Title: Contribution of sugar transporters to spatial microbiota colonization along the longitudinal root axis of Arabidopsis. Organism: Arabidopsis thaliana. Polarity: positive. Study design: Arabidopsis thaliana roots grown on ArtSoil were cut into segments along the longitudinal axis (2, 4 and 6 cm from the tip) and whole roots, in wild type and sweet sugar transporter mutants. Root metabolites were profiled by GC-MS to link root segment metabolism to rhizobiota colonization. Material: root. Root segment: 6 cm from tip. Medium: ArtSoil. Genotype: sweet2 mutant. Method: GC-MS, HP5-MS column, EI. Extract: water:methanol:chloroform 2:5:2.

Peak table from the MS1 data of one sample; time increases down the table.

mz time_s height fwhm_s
115.1 683 1.1e4 2
143.0 683 1.1e4 2
216.1 683 7.9e3 2
132.0 683 7.5e3 2
95.1 683 3.8e3 2
116.0 683 3.3e3 2
87.0 683 2.9e3 2
257.1 683 2.1e3 3
217.1 684 4.4e3 2
201.1 684 3.4e3 2
100.0 684 6.1e3 2
171.1 684 1.3e4 2
199.1 684 4.3e3 2
172.0 684 3.4e3 2
329.1 684 4.0e3 2
186.0 686 4.5e3 2
128.0 686 2.2e3 8
107.0 687 7.2e3 90
278.2 688 9.3e3 2
221.1 688 5.3e3 2
120.1 688 8.4e3 2
146.0 688 5.5e3 2
243.1 688 2.7e3 2
245.0 689 2.7e3 1
271.1 689 2.3e3 2
239.0 691 1.6e4 1
342.1 691 9.4e3 1
142.1 691 2.2e3 2
447.1 692 6.8e3 2
292.1 692 4.7e3 2
205.1 692 2.8e3 2
220.0 692 2.6e3 2
83.1 693 3.6e3 2
231.1 693 2.8e3 2
191.0 693 3.7e3 2
232.0 694 3.4e3 2
217.1 694 3.3e3 2
220.1 696 4.1e3 2
218.0 696 4.0e3 2
243.1 696 4.8e3 2
341.0 697 6.0e3 2
222.0 697 9.7e3 2
223.0 697 5.1e3 2
281.0 697 4.1e3 2
342.0 697 2.8e3 2
325.0 697 2.5e3 2
207.0 698 1.2e4 2
295.1 698 9.7e3 2
355.1 698 6.2e3 2
267.0 698 3.3e3 3
219.1 698 3.4e3 2
83.1 699 3.8e3 2
159.0 700 2.2e3 2
115.0 701 6.0e3 2
257.0 701 2.8e3 2
363.1 701 2.6e3 1
220.1 701 8.2e3 2
362.1 701 6.5e3 1
232.0 701 4.5e3 2
305.1 701 3.6e3 1
292.1 702 1.5e4 2
205.1 702 7.2e3 2
117.0 702 6.1e3 2
221.1 702 2.9e3 2
102.0 702 2.9e3 3
206.0 702 2.1e3 2
204.0 702 5.3e3 2
383.2 704 3.9e3 2
201.1 704 2.1e3 2
203.0 705 2.2e3 2
129.0 705 7.8e3 2
447.1 705 3.1e3 2
247.1 705 5.2e3 2
156.0 705 3.0e3 2
157.0 705 2.4e3 3
155.0 705 3.6e3 2
198.0 705 2.7e3 2
114.0 705 2.1e3 2
100.0 706 4.2e3 6
257.0 706 3.2e3 2
110.0 707 6.1e3 3
224.0 707 3.6e3 2
70.1 707 5.3e3 3
116.0 708 3.6e3 3
115.0 708 4.3e3 3
144.0 708 2.2e3 2
299.0 708 7.6e3 2
159.0 708 2.3e3 2
133.0 708 1.7e4 2
250.1 708 8.6e3 2
84.1 708 8.2e3 2
91.1 708 7.4e3 2
105.0 708 6.0e3 2
103.0 708 5.8e3 3
104.0 708 3.9e3 2
106.0 708 2.3e3 6
315.0 708 2.3e3 2
71.0 708 2.2e3 3
132.0 708 7.0e3 2
146.1 708 6.7e3 2
102.0 708 4.3e3 2
173.1 709 2.1e3 2
153.0 709 2.4e3 2
184.0 709 1.1e4 26
272.1 709 5.5e3 2
243.0 709 2.2e3 2
369.1 710 3.6e3 2
146.0 712 2.2e3 3
156.0 713 2.6e3 2
132.0 715 4.3e3 3
143.0 715 4.2e3 2
244.0 715 3.4e3 2
61.0 715 2.6e3 3
116.0 716 1.6e4 2
100.0 716 5.2e3 3
128.0 716 4.0e3 2
141.0 716 3.1e3 2
144.0 716 2.6e3 2
261.1 716 3.4e3 2
146.0 716 3.4e3 1
186.0 716 2.7e3 2
233.0 716 2.1e3 2
117.0 716 1.3e4 2
118.0 716 4.0e3 3
231.1 716 2.9e3 2
306.1 716 1.3e4 2
205.1 716 1.2e4 2
234.1 716 6.9e3 2
221.0 716 2.0e3 5
71.0 717 2.2e3 4
191.0 717 5.1e3 3
219.0 717 3.2e3 2
218.1 717 1.1e4 2
129.0 717 4.1e3 7
155.1 718 5.8e3 2
125.0 718 3.0e3 2
173.0 718 2.9e3 2
289.1 718 2.3e3 2
146.0 719 2.1e3 5
227.0 719 3.4e3 2
211.0 719 7.6e3 4
283.0 720 2.9e3 4
156.0 722 6.5e3 2
157.0 722 3.2e3 3
327.1 723 3.3e3 2
254.0 723 2.1e3 2
244.1 724 3.0e3 3
217.1 725 1.9e4 2
292.1 726 2.2e3 2
186.1 727 2.9e3 2
159.0 728 4.5e3 2
170.0 728 3.5e3 2
188.0 728 3.3e3 2
243.1 728 3.3e3 2
259.0 728 2.3e3 2
70.1 728 7.7e3 2
102.0 728 3.9e3 2
216.1 728 3.6e3 2
162.0 728 2.2e3 2
132.0 730 4.4e3 3
214.0 730 2.6e3 2
129.1 731 1.5e4 2
100.0 731 1.4e4 2
204.1 731 1.1e4 2
133.0 731 1.1e4 2
174.1 731 3.8e3 2
101.0 731 3.3e3 3
203.1 731 2.7e3 2
84.1 731 1.8e4 2
218.1 731 1.6e4 2
363.2 731 1.1e4 2
258.1 731 1.0e4 2
140.0 731 6.3e3 2
245.2 731 5.4e3 2
221.1 731 5.1e3 2
320.1 731 4.2e3 2
114.0 731 4.0e3 2
202.0 731 2.7e3 2
220.0 731 2.7e3 2
155.1 731 2.4e3 2
150.0 731 2.3e3 2
244.1 731 2.0e3 2
219.1 731 4.8e3 2
274.1 731 4.3e3 2
115.0 731 4.2e3 5
113.0 731 3.2e3 2
205.1 731 2.4e3 2
217.1 731 8.0e3 2
146.1 732 5.2e3 3
98.0 733 2.5e3 2
267.0 733 1.4e4 2
223.1 733 1.0e4 2
193.0 733 8.0e3 2
282.1 733 4.1e3 2
188.0 733 3.8e3 3
262.1 734 8.9e3 2
80.1 736 3.7e3 3
63.0 736 2.6e3 3
100.0 737 9.5e3 2
83.1 737 6.1e3 2
